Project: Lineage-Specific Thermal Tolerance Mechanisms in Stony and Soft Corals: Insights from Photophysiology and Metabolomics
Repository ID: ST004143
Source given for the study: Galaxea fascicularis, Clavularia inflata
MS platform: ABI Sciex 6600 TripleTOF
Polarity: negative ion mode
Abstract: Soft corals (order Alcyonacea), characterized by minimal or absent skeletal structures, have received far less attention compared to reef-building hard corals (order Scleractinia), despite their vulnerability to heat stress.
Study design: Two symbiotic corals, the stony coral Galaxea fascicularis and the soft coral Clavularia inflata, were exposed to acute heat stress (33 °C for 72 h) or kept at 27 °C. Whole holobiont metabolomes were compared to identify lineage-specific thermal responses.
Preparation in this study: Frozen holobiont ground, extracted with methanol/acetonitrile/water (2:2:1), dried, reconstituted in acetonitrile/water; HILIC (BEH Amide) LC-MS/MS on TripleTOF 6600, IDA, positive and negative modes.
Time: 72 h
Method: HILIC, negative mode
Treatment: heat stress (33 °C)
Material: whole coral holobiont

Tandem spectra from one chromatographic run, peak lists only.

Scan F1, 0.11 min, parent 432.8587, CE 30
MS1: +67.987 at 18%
[(396.8363,4) / (370.9345,4) / (329.9234,7) / (294.8932,13) / (265.1455,34) / (146.9673,100) / (119.9486,21) / (119.0172,6) / (116.9276,6) / (61.9905,8) / (59.0123,13)]

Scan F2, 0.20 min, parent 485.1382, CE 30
[(485.1371,100) / (440.8728,1) / (440.7992,1) / (423.2008,1) / (400.8735,2) / (360.8381,1) / (146.9661,1)]

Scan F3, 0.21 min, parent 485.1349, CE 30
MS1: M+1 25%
[(485.1379,100) / (466.8738,1) / (400.8788,1) / (146.9629,1)]

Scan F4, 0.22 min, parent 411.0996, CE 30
[(411.1033,100) / (374.8515,3) / (374.8310,5) / (365.3771,2) / (310.8632,5) / (265.1521,7) / (255.2299,1) / (248.9708,1) / (146.9714,1) / (61.9887,2) / (59.0143,2)]

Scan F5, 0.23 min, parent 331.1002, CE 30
[(331.0973,100) / (313.2554,7) / (258.9208,34) / (248.9790,4) / (227.0421,2) / (214.9119,7) / (188.9384,1) / (160.9391,2) / (116.9265,5) / (115.0506,2) / (61.9892,5) / (59.0158,3)]

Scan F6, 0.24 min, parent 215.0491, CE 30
[(197.1198,17) / (187.0615,33) / (121.0358,20) / (116.0242,26) / (92.0264,34) / (61.9906,54) / (59.0155,100) / (41.9980,21)]

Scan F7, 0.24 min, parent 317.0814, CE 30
[(317.0814,24) / (255.2312,6) / (236.8696,1) / (212.0484,5) / (194.9078,8) / (176.8971,4) / (146.9654,96) / (116.9270,11) / (61.9889,100)]

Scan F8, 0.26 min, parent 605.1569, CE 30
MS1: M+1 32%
[(605.1630,100) / (350.1157,1) / (231.9400,1) / (146.9661,3)]

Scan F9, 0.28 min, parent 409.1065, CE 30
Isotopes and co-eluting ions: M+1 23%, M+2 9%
[(409.1086,100) / (288.0915,1) / (288.0778,1) / (265.1526,1) / (265.1431,1) / (59.0175,1)]

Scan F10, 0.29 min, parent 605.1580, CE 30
[(605.1569,100) / (350.1240,1) / (349.8550,2) / (265.1416,1) / (146.9671,8)]

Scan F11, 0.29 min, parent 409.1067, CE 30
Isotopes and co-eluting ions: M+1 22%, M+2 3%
[(409.1060,100) / (288.0745,1)]

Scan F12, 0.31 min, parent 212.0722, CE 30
[(212.0748,49) / (166.9010,12) / (166.8895,10) / (161.9081,10) / (132.0493,21) / (126.9127,12) / (124.0166,10) / (116.9342,21) / (94.9798,20) / (80.9663,10) / (76.9672,9) / (64.9696,10) / (61.9890,100) / (41.9988,12)]

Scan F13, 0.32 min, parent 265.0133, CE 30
[(96.9600,100) / (79.9575,2) / (59.0146,2) / (41.9996,1)]

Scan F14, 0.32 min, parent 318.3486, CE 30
[(298.9840,1) / (253.0410,3) / (225.0252,1) / (147.9817,2) / (119.9872,1) / (80.9659,4) / (79.9575,100)]

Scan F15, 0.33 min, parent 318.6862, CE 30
[(80.9667,4) / (80.9578,2) / (79.9578,100)]

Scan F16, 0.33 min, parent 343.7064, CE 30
[(116.9253,29) / (96.9585,10) / (80.9666,14) / (79.9583,100)]

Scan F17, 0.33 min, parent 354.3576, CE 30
[(265.1541,24) / (116.9246,11) / (114.9252,100) / (96.9600,46) / (80.9647,9)]

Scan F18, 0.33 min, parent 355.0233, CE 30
[(116.9232,42) / (114.9251,100) / (96.9612,31) / (80.9660,18) / (79.9585,13)]

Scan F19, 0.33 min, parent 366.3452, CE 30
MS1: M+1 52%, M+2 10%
[(114.9274,100) / (96.9594,59) / (79.9586,27)]

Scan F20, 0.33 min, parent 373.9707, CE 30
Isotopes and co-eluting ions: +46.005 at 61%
[(96.9627,36) / (80.9664,75) / (80.9175,100) / (79.9562,50) / (78.9190,33)]

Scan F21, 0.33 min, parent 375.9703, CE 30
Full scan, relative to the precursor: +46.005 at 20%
[(80.9660,81) / (80.9237,60) / (80.9175,80) / (79.9584,100)]

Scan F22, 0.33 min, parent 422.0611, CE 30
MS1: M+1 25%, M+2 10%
[(80.9155,31) / (79.9567,100)]

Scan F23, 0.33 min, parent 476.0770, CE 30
[(422.0540,56) / (146.9680,100) / (61.9911,36)]

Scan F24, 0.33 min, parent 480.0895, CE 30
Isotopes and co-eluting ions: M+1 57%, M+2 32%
[(114.9252,90) / (79.9556,100)]

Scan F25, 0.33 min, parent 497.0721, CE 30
[(225.9249,100)]

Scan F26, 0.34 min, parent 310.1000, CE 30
[(213.0644,24) / (80.9641,3) / (79.9577,100) / (61.9927,3)]

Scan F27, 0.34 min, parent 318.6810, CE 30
[(281.0649,3) / (169.9442,3) / (147.9816,1) / (80.9645,4) / (79.9578,100)]

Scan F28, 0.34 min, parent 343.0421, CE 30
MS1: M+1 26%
[(283.2689,38) / (114.9257,75) / (96.9599,39) / (79.9582,100)]

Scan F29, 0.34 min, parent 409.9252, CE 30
[(116.9249,27) / (114.9287,54) / (96.9619,100) / (80.9206,15) / (80.9164,84) / (78.9196,30)]

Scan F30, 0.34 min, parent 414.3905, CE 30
[(116.9284,9) / (116.9185,14) / (114.9264,37) / (96.9601,100) / (79.9590,8)]

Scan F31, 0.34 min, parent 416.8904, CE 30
[(98.9620,17) / (79.9559,16) / (59.0162,100)]

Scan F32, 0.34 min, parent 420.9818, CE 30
[(309.0831,41) / (304.8065,27) / (116.9322,8) / (96.9599,15) / (80.9174,35) / (79.9574,100) / (60.9919,12)]

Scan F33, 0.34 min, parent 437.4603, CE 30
[(114.9279,99) / (96.9655,49) / (80.9666,11) / (80.9191,100) / (79.9583,94) / (61.9883,10)]

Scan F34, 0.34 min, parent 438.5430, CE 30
[(427.1548,21) / (421.0680,27) / (98.9522,10) / (96.9592,23) / (80.9637,14) / (80.9173,14) / (79.9575,100) / (78.9188,4)]

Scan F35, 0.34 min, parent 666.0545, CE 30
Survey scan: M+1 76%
[(666.0596,100)]

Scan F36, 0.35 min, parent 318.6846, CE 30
[(81.9571,1) / (80.9658,7) / (79.9577,100)]

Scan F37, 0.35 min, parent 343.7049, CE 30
[(116.9266,22) / (114.9257,100) / (96.9647,17) / (96.9574,34) / (81.9507,5) / (79.9593,78)]

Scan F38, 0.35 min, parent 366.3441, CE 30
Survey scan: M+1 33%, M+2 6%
[(114.9264,46) / (96.9622,100)]

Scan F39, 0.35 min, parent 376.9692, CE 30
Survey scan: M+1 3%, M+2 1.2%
[(340.8529,98) / (281.2457,100) / (265.1427,22) / (80.9666,12) / (80.9180,60) / (79.9546,12) / (59.0131,31)]

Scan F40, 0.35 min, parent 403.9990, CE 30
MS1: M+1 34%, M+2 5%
[(223.0361,70) / (153.0285,15) / (146.9654,43) / (80.9647,21) / (80.9174,32) / (79.9627,100)]

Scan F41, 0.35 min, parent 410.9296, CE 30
[(114.9249,100) / (80.9161,12) / (79.9563,42)]

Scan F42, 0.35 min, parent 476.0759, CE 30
[(146.9687,100) / (79.9581,25)]

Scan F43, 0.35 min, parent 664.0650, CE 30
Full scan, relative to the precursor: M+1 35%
[(664.0676,100)]

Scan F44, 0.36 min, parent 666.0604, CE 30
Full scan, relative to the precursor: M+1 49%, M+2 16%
[(666.0623,100)]

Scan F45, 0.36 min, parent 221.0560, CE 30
[(149.0376,33) / (147.0275,30) / (135.9708,11) / (118.0176,32) / (98.0250,44) / (90.0244,63) / (89.0158,23) / (65.9995,100) / (61.9878,60) / (59.0152,11)]

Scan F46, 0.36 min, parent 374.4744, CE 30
[(146.9688,27) / (96.9585,44) / (80.9679,100) / (79.9609,99) / (78.9178,20) / (59.0163,17)]

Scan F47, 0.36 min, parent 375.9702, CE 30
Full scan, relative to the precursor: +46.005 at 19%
[(200.0471,15) / (161.0400,41) / (131.9969,8) / (96.9596,100) / (80.9170,33) / (79.9605,71) / (78.9178,52) / (61.9867,11) / (57.9795,17)]

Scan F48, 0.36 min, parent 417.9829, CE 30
[(146.9660,100) / (114.9272,10) / (79.9571,3) / (78.9228,3) / (61.9887,21) / (59.0130,7)]

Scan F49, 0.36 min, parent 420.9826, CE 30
[(341.1678,99) / (305.8253,16) / (80.9218,60) / (79.9587,100) / (78.9178,40)]

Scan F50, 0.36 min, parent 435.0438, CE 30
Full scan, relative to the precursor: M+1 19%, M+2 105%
[(435.0470,100) / (365.0018,20) / (355.1216,3) / (337.0139,2) / (327.1268,2) / (323.0014,6) / (322.9893,5) / (311.1274,9) / (294.9624,1) / (265.1402,3) / (257.0862,3) / (146.9673,5) / (96.9565,1) / (78.9196,4)]

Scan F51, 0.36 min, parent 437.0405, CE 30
[(437.0391,100) / (419.0338,13) / (367.0001,38) / (366.9822,6) / (365.9903,8) / (355.1206,12) / (327.1204,4) / (325.0046,8) / (324.9767,9) / (296.9601,5) / (285.0750,5) / (116.9230,6) / (80.9159,9) / (79.9581,8)]

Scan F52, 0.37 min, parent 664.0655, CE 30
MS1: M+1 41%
[(664.0696,100)]

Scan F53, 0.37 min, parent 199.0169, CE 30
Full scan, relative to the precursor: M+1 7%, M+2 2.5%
[(184.0337,3) / (171.0208,4) / (137.0372,100) / (116.9299,2) / (112.0435,4) / (109.0066,22) / (93.0124,5) / (81.9762,12) / (79.9577,10) / (65.9996,17) / (65.0158,82) / (64.0092,7) / (59.0152,2) / (57.9782,6)]

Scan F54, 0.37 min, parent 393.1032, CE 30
[(393.0992,2) / (319.0578,2) / (313.1435,100) / (312.1553,2) / (269.1551,53) / (267.1378,3) / (248.9808,6) / (212.0853,6) / (210.0691,5) / (189.0982,3) / (156.0662,10) / (145.0649,3) / (131.0508,2) / (124.0389,5)]

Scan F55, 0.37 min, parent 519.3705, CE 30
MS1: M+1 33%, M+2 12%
[(519.3741,100) / (263.1326,11) / (255.2344,1)]

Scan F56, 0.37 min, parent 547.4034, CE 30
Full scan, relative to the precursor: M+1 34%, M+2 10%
[(547.4056,100) / (545.6642,1) / (291.1627,2) / (263.1327,4)]

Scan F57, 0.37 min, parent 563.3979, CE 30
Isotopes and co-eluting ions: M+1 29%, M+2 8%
[(563.4009,100) / (547.4092,4) / (307.1565,5)]

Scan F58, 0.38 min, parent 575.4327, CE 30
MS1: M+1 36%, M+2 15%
[(575.4366,100) / (563.4022,1) / (291.1630,2)]

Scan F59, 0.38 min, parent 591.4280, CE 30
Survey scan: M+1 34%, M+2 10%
[(591.4301,100) / (335.1904,1) / (307.1572,2)]

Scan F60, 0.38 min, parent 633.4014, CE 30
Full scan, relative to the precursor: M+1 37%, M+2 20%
[(633.4043,100) / (591.4337,19) / (591.3849,1) / (548.4074,4) / (347.1776,1) / (285.2036,21) / (243.1966,20) / (225.1842,4)]
